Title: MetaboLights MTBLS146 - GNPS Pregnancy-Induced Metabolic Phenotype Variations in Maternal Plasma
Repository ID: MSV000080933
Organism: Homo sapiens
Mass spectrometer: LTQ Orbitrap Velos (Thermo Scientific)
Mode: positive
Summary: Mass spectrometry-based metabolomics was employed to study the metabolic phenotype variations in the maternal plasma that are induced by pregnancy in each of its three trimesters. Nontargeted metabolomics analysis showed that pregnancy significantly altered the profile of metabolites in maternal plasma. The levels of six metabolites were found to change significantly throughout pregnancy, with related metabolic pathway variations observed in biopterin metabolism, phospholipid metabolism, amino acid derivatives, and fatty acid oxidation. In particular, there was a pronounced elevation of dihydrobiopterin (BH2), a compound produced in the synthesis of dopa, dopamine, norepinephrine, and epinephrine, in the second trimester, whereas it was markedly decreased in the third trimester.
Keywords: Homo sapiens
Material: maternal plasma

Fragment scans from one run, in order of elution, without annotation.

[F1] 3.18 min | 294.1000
intense (above 30% of base peak): 160.0363, 161.0642 | moderate (5-30%): 132.0820, 133.0750, 247.1136, 248.1323

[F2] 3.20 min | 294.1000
intense (above 30% of base peak): 160.0804, 161.0444 | moderate (5-30%): 132.0788, 133.0816, 247.1468, 248.1181

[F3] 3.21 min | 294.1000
intense (above 30% of base peak): 160.0503, 161.0426 | moderate (5-30%): 132.0671, 133.0815, 247.0939, 248.0849

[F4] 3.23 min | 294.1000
intense (above 30% of base peak): 160.0720, 161.0771 | moderate (5-30%): 132.0855, 133.0777, 247.1372, 248.1657

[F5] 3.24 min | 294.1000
intense (above 30% of base peak): 160.0748, 161.0368 | moderate (5-30%): 132.0762, 133.0594, 247.1109, 248.1147

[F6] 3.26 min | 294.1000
intense (above 30% of base peak): 160.0523, 161.0403 | moderate (5-30%): 132.0879, 133.1149, 247.1143, 248.1203

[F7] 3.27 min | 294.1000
intense (above 30% of base peak): 160.0586, 161.0669 | moderate (5-30%): 132.1094, 133.1000, 247.1633, 248.1343

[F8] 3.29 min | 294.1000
intense (above 30% of base peak): 160.0565, 161.0396 | moderate (5-30%): 132.0641, 133.0984, 247.1165, 248.0961

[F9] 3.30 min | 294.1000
intense (above 30% of base peak): 160.0538, 161.0355 | moderate (5-30%): 132.0731, 133.1401, 247.1111, 248.1103

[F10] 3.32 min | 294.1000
intense (above 30% of base peak): 160.1011, 161.0765 | moderate (5-30%): 132.1169, 133.1135, 247.1695, 248.1411

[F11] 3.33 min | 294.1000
intense (above 30% of base peak): 160.0704, 161.0534 | moderate (5-30%): 132.0606, 133.1164, 247.1040, 248.1130

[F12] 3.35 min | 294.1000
intense (above 30% of base peak): 160.0499, 161.0513 | moderate (5-30%): 132.0856, 133.0846, 247.1217, 248.1178

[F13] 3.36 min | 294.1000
intense (above 30% of base peak): 160.0762, 161.0597 | moderate (5-30%): 132.0925, 133.0830, 247.1078, 248.1458

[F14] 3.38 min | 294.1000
intense (above 30% of base peak): 160.0477, 161.0359 | moderate (5-30%): 132.0677, 133.0811, 247.0957, 248.1045

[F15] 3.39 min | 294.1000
intense (above 30% of base peak): 160.0964, 161.0697 | moderate (5-30%): 132.0903, 133.0791, 247.1299, 248.1427

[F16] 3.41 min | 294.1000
intense (above 30% of base peak): 160.0715, 161.0741 | moderate (5-30%): 132.0831, 133.0847, 247.1406, 248.1403

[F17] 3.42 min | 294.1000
intense (above 30% of base peak): 160.0584, 161.0457 | moderate (5-30%): 132.0777, 133.0916, 247.1226, 248.1533

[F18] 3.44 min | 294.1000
intense (above 30% of base peak): 160.0429, 161.0432 | moderate (5-30%): 132.0809, 133.0920, 247.1184, 248.1326

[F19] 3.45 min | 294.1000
intense (above 30% of base peak): 160.0569, 161.0513 | moderate (5-30%): 132.0675, 133.0921, 247.1208, 248.1494

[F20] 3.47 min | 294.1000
intense (above 30% of base peak): 160.1157, 161.0718 | moderate (5-30%): 132.1024, 133.1089, 247.1435, 248.1787

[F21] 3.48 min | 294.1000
intense (above 30% of base peak): 160.0746, 161.0719 | moderate (5-30%): 132.0970, 133.1091, 247.1068, 248.1443

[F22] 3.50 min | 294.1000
intense (above 30% of base peak): 160.0700, 161.0594 | moderate (5-30%): 132.0884, 133.0870, 247.1449, 248.1326

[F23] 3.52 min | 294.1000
intense (above 30% of base peak): 160.0650, 161.0363 | moderate (5-30%): 132.0774, 133.0808, 247.1312, 248.1332

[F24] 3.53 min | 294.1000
intense (above 30% of base peak): 160.0756, 161.0809 | moderate (5-30%): 132.1076, 133.0859, 247.1725, 248.1577

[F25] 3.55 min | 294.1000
intense (above 30% of base peak): 160.1188, 161.0637 | moderate (5-30%): 132.0942, 133.1177, 247.1658, 248.1136

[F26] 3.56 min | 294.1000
intense (above 30% of base peak): 160.1016, 161.0898 | moderate (5-30%): 132.1214, 133.1257, 247.1476, 248.1416

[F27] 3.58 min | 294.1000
intense (above 30% of base peak): 160.0627, 161.0380 | moderate (5-30%): 132.0746, 247.1020 | faint (below 5%): 133.1033, 248.1220

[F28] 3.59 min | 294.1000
intense (above 30% of base peak): 160.1116, 161.0748 | moderate (5-30%): 132.0711, 133.0891, 247.1442, 248.1570

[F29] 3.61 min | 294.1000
intense (above 30% of base peak): 160.0947, 161.0680 | moderate (5-30%): 132.1033, 133.1120, 247.1769, 248.1448

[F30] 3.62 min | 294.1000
intense (above 30% of base peak): 160.0921, 161.0871 | moderate (5-30%): 132.1174, 133.1150, 247.1826, 248.1591

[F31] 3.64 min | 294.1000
intense (above 30% of base peak): 160.0729, 161.0468 | moderate (5-30%): 132.0876, 133.0768, 247.1079, 248.1612

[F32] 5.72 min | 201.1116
intense (above 30% of base peak): 129.0742, 183.1273 | moderate (5-30%): 111.0898, 147.1873

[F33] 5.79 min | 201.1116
intense (above 30% of base peak): 129.1168, 183.1201 | moderate (5-30%): 111.1036, 147.0906

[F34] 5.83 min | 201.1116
intense (above 30% of base peak): 129.1093, 183.1450 | moderate (5-30%): 111.1377, 147.0937

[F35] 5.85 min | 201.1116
intense (above 30% of base peak): 129.0478, 183.0782 | moderate (5-30%): 111.0646, 147.0256 | faint (below 5%): 101.1019

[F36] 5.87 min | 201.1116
intense (above 30% of base peak): 129.1269, 183.1506 | moderate (5-30%): 111.1383, 147.0964

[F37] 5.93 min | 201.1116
intense (above 30% of base peak): 129.0584, 183.0944 | moderate (5-30%): 111.0837, 147.1344 | faint (below 5%): 101.0767

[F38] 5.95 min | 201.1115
intense (above 30% of base peak): 129.0710, 183.0912 | moderate (5-30%): 111.0979, 147.0431 | faint (below 5%): 101.1312

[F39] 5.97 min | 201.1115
intense (above 30% of base peak): 129.0351, 183.0775 | moderate (5-30%): 111.0843, 147.0332 | faint (below 5%): 101.0535

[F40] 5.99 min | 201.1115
intense (above 30% of base peak): 129.0587, 183.0717 | moderate (5-30%): 111.0787, 147.0149

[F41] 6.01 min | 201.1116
intense (above 30% of base peak): 129.1053, 183.0950 | moderate (5-30%): 111.1167, 147.0834 | faint (below 5%): 101.0941

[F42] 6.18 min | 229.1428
intense (above 30% of base peak): 129.1017, 147.0948, 211.1578 | moderate (5-30%): 111.0645, 142.0969, 193.0966

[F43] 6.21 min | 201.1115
intense (above 30% of base peak): 129.1010, 183.1079 | moderate (5-30%): 111.1028, 147.0622 | faint (below 5%): 101.1115

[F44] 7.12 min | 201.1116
intense (above 30% of base peak): 129.1009, 183.1094 | moderate (5-30%): 111.1027, 147.0789 | faint (below 5%): 101.1061

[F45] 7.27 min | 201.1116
intense (above 30% of base peak): 111.0736, 129.0562, 183.0755 | moderate (5-30%): 147.1275

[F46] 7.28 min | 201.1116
intense (above 30% of base peak): 111.0575, 129.0316, 183.0840 | moderate (5-30%): 147.0548 | faint (below 5%): 101.0674

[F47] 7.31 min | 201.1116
intense (above 30% of base peak): 129.1125, 183.1111 | moderate (5-30%): 111.0949, 147.1095

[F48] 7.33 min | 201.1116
intense (above 30% of base peak): 129.0726, 183.1023 | moderate (5-30%): 111.1240, 147.0568 | faint (below 5%): 101.0827

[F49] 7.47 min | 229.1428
intense (above 30% of base peak): 129.1007, 147.0357, 211.1571 | moderate (5-30%): 111.0842, 141.1227, 193.1097

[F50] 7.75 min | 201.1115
intense (above 30% of base peak): 129.0602, 183.0710 | moderate (5-30%): 111.0657, 147.0634, 155.0087 | faint (below 5%): 169.0187

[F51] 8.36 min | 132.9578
intense (above 30% of base peak): 87.0633, 88.9440, 101.0223 | moderate (5-30%): 86.1053, 87.9997, 90.0883, 105.0775, 115.1075 | faint (below 5%): 97.0261

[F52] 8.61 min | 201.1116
intense (above 30% of base peak): 129.0766, 183.0939 | moderate (5-30%): 111.0614, 147.0855, 155.0643, 169.0390, 170.9965

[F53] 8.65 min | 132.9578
intense (above 30% of base peak): 88.9825, 101.0469 | moderate (5-30%): 87.0968, 88.0865, 90.0895, 105.0932, 115.1055 | faint (below 5%): 97.1026

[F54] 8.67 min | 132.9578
intense (above 30% of base peak): 88.9656, 101.0039 | moderate (5-30%): 87.0677, 88.0233, 90.0036, 105.0530, 115.0998

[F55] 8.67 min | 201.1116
intense (above 30% of base peak): 129.0598, 183.0757 | moderate (5-30%): 111.0624, 147.0398, 155.0035, 169.0400, 171.0151

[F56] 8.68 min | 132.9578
intense (above 30% of base peak): 89.0121, 101.0067 | moderate (5-30%): 86.1029, 87.0593, 88.0415, 105.0516, 115.0357 | faint (below 5%): 90.0901

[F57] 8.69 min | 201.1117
intense (above 30% of base peak): 129.0459, 183.0899 | moderate (5-30%): 111.0659, 147.0071, 155.0381, 168.9835 | faint (below 5%): 170.9850, 173.0558

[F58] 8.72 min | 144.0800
intense (above 30% of base peak): 84.1116, 112.0977, 117.1029, 126.1250, 127.1632 | moderate (5-30%): 85.1203, 99.0966, 101.0187, 111.0478, 116.1451

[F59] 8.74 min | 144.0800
intense (above 30% of base peak): 112.1439, 116.1528, 117.1534, 127.0957 | moderate (5-30%): 85.0504, 101.0625, 112.9345, 125.1424

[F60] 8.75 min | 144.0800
intense (above 30% of base peak): 99.1235, 112.0579, 117.1428, 127.1300 | moderate (5-30%): 87.0657, 102.9636, 113.1339, 115.0225, 126.1610, 131.1006

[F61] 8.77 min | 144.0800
intense (above 30% of base peak): 99.1103, 117.1239, 127.1387 | moderate (5-30%): 85.1219, 100.9941, 111.1256, 116.1436 | faint (below 5%): 128.1621

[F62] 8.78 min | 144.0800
intense (above 30% of base peak): 117.0558, 127.0900 | moderate (5-30%): 98.0607, 112.0974, 116.1236

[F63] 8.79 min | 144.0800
intense (above 30% of base peak): 127.0437 | moderate (5-30%): 122.1108

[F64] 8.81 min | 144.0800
intense (above 30% of base peak): 99.1320, 127.1009 | moderate (5-30%): 84.1099, 112.1413, 113.0782, 116.1159 | faint (below 5%): 111.0528

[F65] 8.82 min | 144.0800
intense (above 30% of base peak): 127.0528 | moderate (5-30%): 99.1350, 112.1522, 116.1301 | faint (below 5%): 97.1194

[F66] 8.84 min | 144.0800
intense (above 30% of base peak): 127.0623 | moderate (5-30%): 100.9889, 117.1266

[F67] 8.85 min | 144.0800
intense (above 30% of base peak): 126.9971 | moderate (5-30%): 88.0983, 112.1472, 116.1277, 117.1293

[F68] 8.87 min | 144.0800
intense (above 30% of base peak): 127.0495 | moderate (5-30%): 98.0500, 101.1335, 110.8494, 117.0760

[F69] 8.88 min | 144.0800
intense (above 30% of base peak): 127.0925 | moderate (5-30%): 85.0943, 112.1418, 116.1515 | faint (below 5%): 111.0501

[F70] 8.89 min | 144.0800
intense (above 30% of base peak): 98.1301, 112.1199, 127.0520 | moderate (5-30%): 84.0882, 101.0413, 117.1553, 126.1416 | faint (below 5%): 88.1097

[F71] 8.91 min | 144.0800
intense (above 30% of base peak): 99.1298, 112.1151, 127.0608 | moderate (5-30%): 98.1233, 116.1008

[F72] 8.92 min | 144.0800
intense (above 30% of base peak): 99.0111, 127.0257 | moderate (5-30%): 84.0247, 101.1008, 112.1329, 117.1465, 126.0758 | faint (below 5%): 115.0292

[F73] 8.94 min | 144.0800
intense (above 30% of base peak): 112.0839, 127.0175 | moderate (5-30%): 99.1347, 116.1214, 117.0630, 126.1329

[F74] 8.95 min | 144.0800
intense (above 30% of base peak): 112.0838, 126.9921 | moderate (5-30%): 102.0330, 126.1049 | faint (below 5%): 88.1110

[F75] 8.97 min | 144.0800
intense (above 30% of base peak): 127.0970 | moderate (5-30%): 98.1320, 101.0385 | faint (below 5%): 109.1255

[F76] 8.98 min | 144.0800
intense (above 30% of base peak): 112.0997, 126.9924 | moderate (5-30%): 98.0713, 99.0337, 117.1548, 126.1040 | faint (below 5%): 101.0656, 116.1336

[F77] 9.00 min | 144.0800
intense (above 30% of base peak): 127.0719 | moderate (5-30%): 84.0629, 112.0925, 126.0875 | faint (below 5%): 101.0562

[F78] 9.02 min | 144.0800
intense (above 30% of base peak): 99.0716, 127.0369 | moderate (5-30%): 101.0452, 116.1400, 126.1536 | faint (below 5%): 102.0488

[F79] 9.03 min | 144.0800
intense (above 30% of base peak): 127.0413 | moderate (5-30%): 99.1022, 116.1186, 126.1269 | faint (below 5%): 117.1409

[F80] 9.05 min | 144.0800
intense (above 30% of base peak): 99.0759, 112.0473, 127.0535 | moderate (5-30%): 84.1133, 98.1209, 101.0872, 102.0813, 126.0685

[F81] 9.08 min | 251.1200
intense (above 30% of base peak): 223.0138 | moderate (5-30%): 205.0570, 207.0774, 218.9847, 233.1175 | faint (below 5%): 191.1382

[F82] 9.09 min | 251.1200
intense (above 30% of base peak): 222.9467 | moderate (5-30%): 191.0250, 204.9833, 207.0013, 218.9738, 233.0941

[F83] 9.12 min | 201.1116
intense (above 30% of base peak): 129.1401, 183.1526 | moderate (5-30%): 111.0971, 147.0757, 155.0772, 169.0632 | faint (below 5%): 101.1343, 171.0742, 173.0817

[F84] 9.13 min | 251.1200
intense (above 30% of base peak): 222.9605 | moderate (5-30%): 204.9730, 218.9600, 233.1159 | faint (below 5%): 190.8806, 207.0016

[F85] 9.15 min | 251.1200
intense (above 30% of base peak): 223.0243 | moderate (5-30%): 204.9609, 207.0475, 218.9792, 233.1145 | faint (below 5%): 191.0577

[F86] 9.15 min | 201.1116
intense (above 30% of base peak): 129.0530, 183.0526 | moderate (5-30%): 111.0666, 147.0675, 155.0773, 169.0395, 171.0738 | faint (below 5%): 173.0803

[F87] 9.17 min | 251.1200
intense (above 30% of base peak): 223.0106 | moderate (5-30%): 204.9800, 219.0092, 233.1310 | faint (below 5%): 191.1173, 207.0316

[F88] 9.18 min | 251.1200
intense (above 30% of base peak): 223.0353 | moderate (5-30%): 191.1127, 205.0156, 207.0265, 219.0048, 233.1296

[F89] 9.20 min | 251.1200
intense (above 30% of base peak): 223.0395 | moderate (5-30%): 205.0060, 207.0938, 219.0206, 233.2074 | faint (below 5%): 191.0141

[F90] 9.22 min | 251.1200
intense (above 30% of base peak): 222.9909 | moderate (5-30%): 191.1506, 205.0580, 218.9601, 233.0951 | faint (below 5%): 207.0403, 208.9951

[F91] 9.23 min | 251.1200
intense (above 30% of base peak): 223.0515 | moderate (5-30%): 205.0066, 219.0322, 233.1453 | faint (below 5%): 191.0017, 207.0723, 209.1401

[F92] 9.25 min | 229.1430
intense (above 30% of base peak): 129.1016, 147.1059, 211.1126 | moderate (5-30%): 111.0898, 193.1216, 197.0260, 201.1053 | faint (below 5%): 141.1304

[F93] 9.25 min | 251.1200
intense (above 30% of base peak): 223.0206 | moderate (5-30%): 205.0102, 207.0260, 219.0193, 233.1193 | faint (below 5%): 190.9612

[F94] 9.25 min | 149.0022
intense (above 30% of base peak): 117.0496, 121.0005 | moderate (5-30%): 107.0522, 131.0511

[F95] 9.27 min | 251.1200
intense (above 30% of base peak): 222.9663 | moderate (5-30%): 205.0154, 218.9830, 233.0780 | faint (below 5%): 208.9418

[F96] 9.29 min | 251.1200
intense (above 30% of base peak): 223.0249 | moderate (5-30%): 204.9966, 219.0169, 233.1429 | faint (below 5%): 190.9930, 207.0486

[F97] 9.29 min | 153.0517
intense (above 30% of base peak): 121.0201, 125.1018, 135.0805 | moderate (5-30%): 107.1416, 136.0870, 139.1763 | faint (below 5%): 95.0568, 97.0887

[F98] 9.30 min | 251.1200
intense (above 30% of base peak): 223.0215 | moderate (5-30%): 191.0512, 205.0178, 206.8756, 219.0329, 233.1455 | faint (below 5%): 209.0466

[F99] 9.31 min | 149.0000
intense (above 30% of base peak): 121.0306 | moderate (5-30%): 107.1083, 117.0419, 131.0480

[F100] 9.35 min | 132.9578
intense (above 30% of base peak): 88.9819, 101.0254 | moderate (5-30%): 86.1004, 87.0364, 88.0272, 90.1078, 105.0504

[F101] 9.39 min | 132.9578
intense (above 30% of base peak): 89.0297, 101.0281 | moderate (5-30%): 87.1050, 88.1018, 90.1086 | faint (below 5%): 115.1084

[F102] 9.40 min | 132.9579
intense (above 30% of base peak): 88.9902, 101.0430 | moderate (5-30%): 86.1059, 87.0708, 88.0968, 90.1147, 105.1254

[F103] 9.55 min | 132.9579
intense (above 30% of base peak): 89.0002, 100.9839 | moderate (5-30%): 87.0870, 88.0307, 90.0798, 105.0790 | faint (below 5%): 115.1316

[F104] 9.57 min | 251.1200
intense (above 30% of base peak): 222.9706 | moderate (5-30%): 204.9815, 206.9981, 218.9684, 233.0836 | faint (below 5%): 190.9427, 209.0109

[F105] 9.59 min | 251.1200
intense (above 30% of base peak): 223.0384 | moderate (5-30%): 205.0374, 219.0104, 233.1325 | faint (below 5%): 191.0148, 207.1412

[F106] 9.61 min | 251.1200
intense (above 30% of base peak): 222.9901 | moderate (5-30%): 207.0259, 218.9710, 233.0948 | faint (below 5%): 190.9646

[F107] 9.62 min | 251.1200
intense (above 30% of base peak): 222.9720 | moderate (5-30%): 206.9748, 218.9779, 233.1254 | faint (below 5%): 190.9458, 204.9575

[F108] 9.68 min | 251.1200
intense (above 30% of base peak): 223.0274 | moderate (5-30%): 207.0214, 219.0407, 233.1605 | faint (below 5%): 190.9949, 204.9785, 209.0486

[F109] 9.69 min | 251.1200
intense (above 30% of base peak): 222.9773 | moderate (5-30%): 190.9586, 219.0164, 233.1340 | faint (below 5%): 204.9928, 207.0445

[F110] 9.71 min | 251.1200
intense (above 30% of base peak): 223.0535 | moderate (5-30%): 205.0954, 218.9915, 233.1095 | faint (below 5%): 190.9543, 207.0735

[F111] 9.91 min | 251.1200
intense (above 30% of base peak): 223.0276 | moderate (5-30%): 219.0318, 233.1240 | faint (below 5%): 191.0954, 204.9828, 207.0114, 209.0366

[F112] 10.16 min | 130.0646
intense (above 30% of base peak): 86.1025, 87.0153, 102.1114, 112.1411 | moderate (5-30%): 58.0292, 85.0369, 98.0678, 99.1288, 103.0625, 113.1422

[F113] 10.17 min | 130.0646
intense (above 30% of base peak): 84.0773 | moderate (5-30%): 86.0818, 87.0861, 88.0883, 113.1348

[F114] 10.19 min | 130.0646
intense (above 30% of base peak): 74.1005, 84.1171 | moderate (5-30%): 87.1223, 88.1129, 99.1139 | faint (below 5%): 103.0455

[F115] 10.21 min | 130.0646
intense (above 30% of base peak): 84.0665, 86.9806 | moderate (5-30%): 85.0332, 86.0649, 98.0982, 99.1375, 102.1304, 103.0811, 112.0696, 113.1267

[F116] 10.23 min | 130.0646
intense (above 30% of base peak): 84.1009 | moderate (5-30%): 74.0455, 85.0845, 86.0484, 86.9837, 88.0629, 98.0863, 99.0783, 101.1322

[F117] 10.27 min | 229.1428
intense (above 30% of base peak): 129.1023, 147.0683, 211.1521 | moderate (5-30%): 111.0879, 193.1295, 197.1654 | faint (below 5%): 141.1811, 201.0941

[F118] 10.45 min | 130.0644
intense (above 30% of base peak): 84.0696 | moderate (5-30%): 74.0507, 85.0918, 86.0638, 87.0200, 98.1006, 102.1400 | faint (below 5%): 99.1104
